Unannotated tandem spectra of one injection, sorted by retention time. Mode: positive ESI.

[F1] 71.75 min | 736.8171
mz:97.101, abundance:11
mz:105.873, abundance:9
mz:111.933, abundance:9
mz:124.112, abundance:12
mz:163.963, abundance:11
mz:171.113, abundance:24
mz:184.073, abundance:100
mz:185.078, abundance:12
mz:271.197, abundance:11
mz:276.870, abundance:10
mz:277.165, abundance:9
mz:338.379, abundance:19
mz:344.857, abundance:11
mz:356.389, abundance:28
mz:365.655, abundance:10
mz:367.170, abundance:68
mz:368.174, abundance:69
mz:670.540, abundance:12
mz:680.735, abundance:41

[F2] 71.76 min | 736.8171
mz:680.908, abundance:5
mz:701.807, abundance:5
mz:718.009, abundance:4
mz:718.971, abundance:23
mz:719.889, abundance:100

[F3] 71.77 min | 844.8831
mz:184.069, abundance:9
mz:561.812, abundance:4
mz:593.358, abundance:6
mz:785.254, abundance:7
mz:785.944, abundance:13
mz:786.948, abundance:5
mz:787.803, abundance:4
mz:789.989, abundance:16
mz:801.235, abundance:6
mz:810.075, abundance:20
mz:811.020, abundance:16
mz:812.036, abundance:7
mz:814.076, abundance:9
mz:818.177, abundance:6
mz:827.084, abundance:8
mz:827.985, abundance:100
mz:828.939, abundance:51

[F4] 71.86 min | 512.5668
mz:356.389, abundance:21
mz:357.392, abundance:98
mz:358.395, abundance:100

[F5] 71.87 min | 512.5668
mz:327.311, abundance:18
mz:340.364, abundance:8
mz:360.038, abundance:14
mz:372.427, abundance:4
mz:385.669, abundance:7
mz:423.655, abundance:9
mz:425.404, abundance:8
mz:451.329, abundance:5
mz:452.374, abundance:16
mz:454.390, abundance:8
mz:476.497, abundance:7
mz:494.493, abundance:53
mz:495.477, abundance:100
mz:512.559, abundance:90

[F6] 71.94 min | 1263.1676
mz:554.519, abundance:6
mz:624.729, abundance:11
mz:625.523, abundance:10
mz:638.616, abundance:52
mz:652.584, abundance:100
mz:654.464, abundance:13
mz:656.673, abundance:11
mz:660.656, abundance:15
mz:666.773, abundance:6
mz:676.093, abundance:9
mz:680.739, abundance:26
mz:823.071, abundance:6
mz:898.209, abundance:9
mz:902.883, abundance:7
mz:938.843, abundance:8
mz:981.224, abundance:8
mz:992.688, abundance:7
mz:1008.709, abundance:19
mz:1030.571, abundance:7
mz:1077.205, abundance:6
mz:1079.315, abundance:7
mz:1092.945, abundance:10
mz:1133.491, abundance:6
mz:1161.380, abundance:9
mz:1163.466, abundance:10
mz:1184.235, abundance:6
mz:1201.456, abundance:9
mz:1203.344, abundance:13
mz:1205.491, abundance:13
mz:1227.419, abundance:14
mz:1228.343, abundance:8
mz:1228.985, abundance:8
mz:1231.261, abundance:17
mz:1232.925, abundance:17
mz:1234.071, abundance:11
mz:1245.385, abundance:68

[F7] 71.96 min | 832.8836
mz:355.082, abundance:8
mz:759.033, abundance:7
mz:780.066, abundance:10
mz:797.091, abundance:5
mz:797.980, abundance:100
mz:815.037, abundance:21
mz:815.964, abundance:24

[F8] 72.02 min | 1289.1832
mz:543.369, abundance:14
mz:544.346, abundance:8
mz:604.671, abundance:13
mz:652.815, abundance:13
mz:653.741, abundance:30
mz:655.083, abundance:9
mz:663.861, abundance:9
mz:666.764, abundance:8
mz:680.699, abundance:49
mz:681.806, abundance:17
mz:744.094, abundance:10
mz:824.059, abundance:15
mz:905.922, abundance:13
mz:907.675, abundance:13
mz:908.830, abundance:19
mz:952.701, abundance:9
mz:968.105, abundance:9
mz:1062.309, abundance:8
mz:1089.636, abundance:10
mz:1090.891, abundance:45
mz:1104.272, abundance:8
mz:1118.128, abundance:12
mz:1120.474, abundance:11
mz:1163.800, abundance:10
mz:1216.539, abundance:17
mz:1227.558, abundance:9
mz:1228.557, abundance:13
mz:1230.343, abundance:29
mz:1231.157, abundance:17
mz:1236.439, abundance:10
mz:1245.504, abundance:11
mz:1246.442, abundance:15
mz:1254.502, abundance:24
mz:1263.601, abundance:32
mz:1272.540, abundance:100
mz:1273.372, abundance:25

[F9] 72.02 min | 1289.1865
mz:487.295, abundance:22
mz:543.247, abundance:23
mz:614.835, abundance:14
mz:638.656, abundance:31
mz:652.784, abundance:74
mz:653.867, abundance:41
mz:654.716, abundance:15
mz:666.718, abundance:24
mz:677.719, abundance:12
mz:678.777, abundance:21
mz:680.794, abundance:100
mz:683.747, abundance:25
mz:686.755, abundance:17
mz:700.901, abundance:11
mz:708.821, abundance:18
mz:725.588, abundance:25
mz:810.753, abundance:13
mz:863.554, abundance:12
mz:907.795, abundance:28
mz:924.058, abundance:11
mz:1037.101, abundance:12
mz:1089.909, abundance:35
mz:1100.490, abundance:13
mz:1101.207, abundance:21
mz:1149.730, abundance:16
mz:1162.159, abundance:12
mz:1169.304, abundance:19
mz:1176.759, abundance:27
mz:1183.345, abundance:14
mz:1213.373, abundance:11
mz:1229.277, abundance:21
mz:1231.473, abundance:42
mz:1253.745, abundance:12
mz:1257.298, abundance:20
mz:1271.385, abundance:56
mz:1272.380, abundance:61

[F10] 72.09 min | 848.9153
mz:521.515, abundance:8
mz:549.020, abundance:6
mz:549.688, abundance:26
mz:551.659, abundance:16
mz:564.741, abundance:5
mz:575.678, abundance:34
mz:577.767, abundance:27
mz:603.636, abundance:6
mz:730.878, abundance:5
mz:774.027, abundance:6
mz:788.972, abundance:8
mz:790.783, abundance:7
mz:792.939, abundance:5
mz:796.119, abundance:10
mz:802.885, abundance:4
mz:812.933, abundance:10
mz:814.096, abundance:49
mz:814.929, abundance:7
mz:817.070, abundance:6
mz:831.103, abundance:58
mz:832.005, abundance:100
mz:832.713, abundance:5

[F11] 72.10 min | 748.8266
mz:95.086, abundance:5
mz:97.101, abundance:5
mz:111.117, abundance:5
mz:125.000, abundance:5
mz:184.073, abundance:100
mz:300.326, abundance:7
mz:328.358, abundance:4
mz:356.388, abundance:10
mz:748.828, abundance:29

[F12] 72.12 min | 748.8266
mz:183.905, abundance:8
mz:364.261, abundance:6
mz:713.825, abundance:5
mz:731.009, abundance:34
mz:731.901, abundance:100

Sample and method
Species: Homo sapiens
Acquired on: LTQ Orbitrap Velos
Material: primary lung fibroblasts
Treatment: mock infection (control)
Time: 24 h
Method: lipidomics LC-MS/MS, HSST3 column, positive mode
Title: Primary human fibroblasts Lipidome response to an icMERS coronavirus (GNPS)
